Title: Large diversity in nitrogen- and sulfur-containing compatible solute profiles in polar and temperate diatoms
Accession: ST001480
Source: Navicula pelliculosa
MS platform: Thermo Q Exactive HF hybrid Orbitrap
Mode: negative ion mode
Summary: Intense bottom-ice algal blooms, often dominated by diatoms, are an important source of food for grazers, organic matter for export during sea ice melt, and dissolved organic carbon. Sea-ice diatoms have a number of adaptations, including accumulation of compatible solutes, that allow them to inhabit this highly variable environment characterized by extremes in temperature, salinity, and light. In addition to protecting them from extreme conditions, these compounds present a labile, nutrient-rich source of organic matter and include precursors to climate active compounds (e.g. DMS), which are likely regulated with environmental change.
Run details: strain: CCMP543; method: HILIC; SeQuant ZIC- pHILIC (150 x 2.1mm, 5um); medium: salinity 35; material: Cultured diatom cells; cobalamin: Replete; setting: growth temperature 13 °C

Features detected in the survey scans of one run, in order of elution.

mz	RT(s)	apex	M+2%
227.466	358	2.1e5	-
129.031	358	1.4e5	-
332.883	358	1.2e5	-
322.989	359	5.0e5	-
214.079	360	1.4e5	-
475.860	361	1.5e5	-
213.073	362	1.9e5	-
117.055	362	1.4e5	-
171.067	363	6.5e5	-
105.045	363	6.4e5	-
121.051	363	6.1e5	-
145.051	363	6.0e5	-
118.040	363	5.4e5	-
133.051	363	5.1e5	-
150.066	363	3.4e5	-
163.062	363	3.1e5	-
148.051	363	3.0e5	-
134.035	363	2.5e5	-
124.051	363	1.9e5	-
123.055	364	2.9e5	-
100.985	364	1.2e5	-
92.024	366	4.7e5	-
82.029	366	2.9e5	-
130.040	366	2.5e5	-
173.082	366	1.2e5	-
61.027	367	3.0e5	-
61.036	369	3.1e5	-
61.005	369	2.6e5	-
459.866	369	1.2e5	-
207.899	370	1.9e5	-
73.028	370	1.4e5	-
205.901	371	3.1e5	-
176.849	371	1.1e5	-
169.098	371	9.9e4	-
305.680	373	5.6e5	-
61.003	373	3.7e5	-
299.686	373	2.4e5	-
141.001	373	1.6e5	-
112.998	373	1.3e5	-
471.864	373	1.0e5	-
92.049	374	2.0e5	-
179.844	374	1.9e5	-
392.820	374	1.2e5	-
167.851	375	1.7e5	-
61.009	375	1.4e5	-
111.055	375	2.1e5	-
307.678	375	9.6e4	-
457.868	377	2.6e5	-
165.019	377	1.7e5	-
455.870	378	1.8e5	-
203.903	378	1.8e5	-
61.010	379	1.6e5	-
138.066	379	1.1e5	-
121.051	381	3.9e5	-
75.008	381	3.8e5	-
130.040	381	3.8e5	-
222.765	381	2.8e5	-
262.739	381	2.2e5	-
264.737	383	2.2e5	-
254.882	383	1.1e5	-
339.905	383	1.0e5	-
214.080	384	2.7e5	-
157.051	384	2.4e5	-
61.005	384	2.1e5	-
181.842	384	1.9e5	-
121.028	384	1.4e5	-
146.071	384	1.3e5	-
332.883	387	2.0e5	-
330.885	387	1.8e5	-
120.056	388	5.9e5	-
145.051	388	5.4e5	-
81.045	388	4.8e5	-
68.013	388	4.7e5	-
82.029	388	4.0e5	-
105.045	388	3.9e5	-
133.051	388	3.8e5	-
136.051	388	3.4e5	-
122.035	388	3.2e5	-
134.035	388	3.2e5	-
123.055	388	3.1e5	-
111.055	388	3.1e5	-
65.997	388	3.0e5	-
148.051	388	2.9e5	-
110.035	388	2.8e5	-
124.051	388	2.5e5	-
159.067	388	2.5e5	-
150.066	388	2.4e5	-
96.056	388	2.2e5	-
66.009	388	2.1e5	-
108.056	388	1.5e5	-
114.019	388	1.5e5	-
89.023	388	1.4e5	-
163.062	389	2.4e5	-
107.024	389	1.8e5	-
165.019	389	1.2e5	-
115.039	389	1.0e5	-
60.956	390	1.8e5	-
101.060	390	1.6e5	-
283.637	391	8.3e4	-
96.976	392	3.2e5	-
227.202	392	1.9e5	-
97.040	392	1.7e5	-
61.011	392	1.3e5	-
73.028	392	1.2e5	-
266.734	392	1.0e5	-
87.044	393	2.0e5	-
167.851	395	1.4e5	-
61.027	396	3.0e5	-
95.024	396	1.3e5	-
61.115	397	6.3e5	-
114.935	398	5.4e5	-
311.169	398	1.9e5	-
95.979	399	4.8e5	-
227.463	399	2.2e5	-
179.844	400	2.1e5	-
64.000	401	1.6e5	-
88.003	401	9.0e4	-
61.998	403	2.2e5	-
214.081	404	2.8e5	-
61.004	404	2.4e5	-
302.683	404	8.3e4	-
169.849	405	2.0e5	-
117.018	405	9.8e4	-
220.767	406	9.9e4	-
473.862	406	2.3e5	-
178.847	406	1.3e5	-
89.023	406	1.2e5	-
150.066	407	2.2e5	-
227.460	407	1.4e5	-
223.894	407	1.3e5	-
99.019	407	9.3e4	-
65.997	408	1.9e5	-
304.681	409	1.1e5	-
60.979	410	2.9e5	-
339.905	410	1.2e5	-
60.869	411	5.7e5	-
60.973	411	1.8e5	-
145.051	413	5.3e5	-
65.013	413	4.4e5	-
130.040	413	3.2e5	-
118.040	413	2.8e5	-
134.035	413	2.5e5	-
148.051	413	2.2e5	-
111.055	413	2.0e5	-
150.017	413	1.5e5	-
214.081	414	1.7e5	-
157.015	415	5.0e5	-
132.056	416	6.2e5	-
120.056	416	4.1e5	-
121.051	416	2.7e5	-
258.908	416	1.4e5	-
61.027	417	3.0e5	-
84.008	417	2.0e5	-
96.008	417	1.5e5	-
87.044	417	1.4e5	-
146.024	417	1.0e5	-
220.767	418	1.2e5	-
91.021	419	1.6e5	-
143.107	420	1.8e5	-
61.010	421	1.5e5	-
475.860	421	9.3e4	-
82.040	421	6.4e5	-
91.029	421	6.4e5	-
92.024	421	4.0e5	-
136.051	421	3.4e5	-
95.024	421	2.4e5	-
81.045	421	2.3e5	-
111.055	421	2.0e5	-
107.024	421	1.4e5	-
283.637	421	8.5e4	-
61.004	422	2.7e5	-
60.957	422	2.6e5	-
223.894	422	1.9e5	-
132.056	424	5.6e5	-
120.056	424	3.5e5	-
257.734	424	3.1e5	-
227.462	424	1.9e5	-
147.067	424	1.5e5	-
304.681	424	1.2e5	-
259.732	425	2.3e5	-
261.730	425	1.2e5	-
255.736	426	1.1e5	-
137.891	429	6.2e4	-
219.898	430	1.8e5	-
262.739	430	1.2e5	-
137.940	430	1.2e5	-
358.874	430	1.2e5	-
471.865	430	9.7e4	-
65.013	431	4.1e5	-
105.045	431	2.7e5	-
124.051	431	1.8e5	-
130.086	432	5.8e5	-
213.784	432	3.0e5	-
211.786	432	1.4e5	-
330.885	432	9.1e4	-
178.815	433	2.4e5	-
176.817	433	1.7e5	-
72.992	433	1.2e5	-
158.844	434	4.4e5	-
215.781	434	2.4e5	-
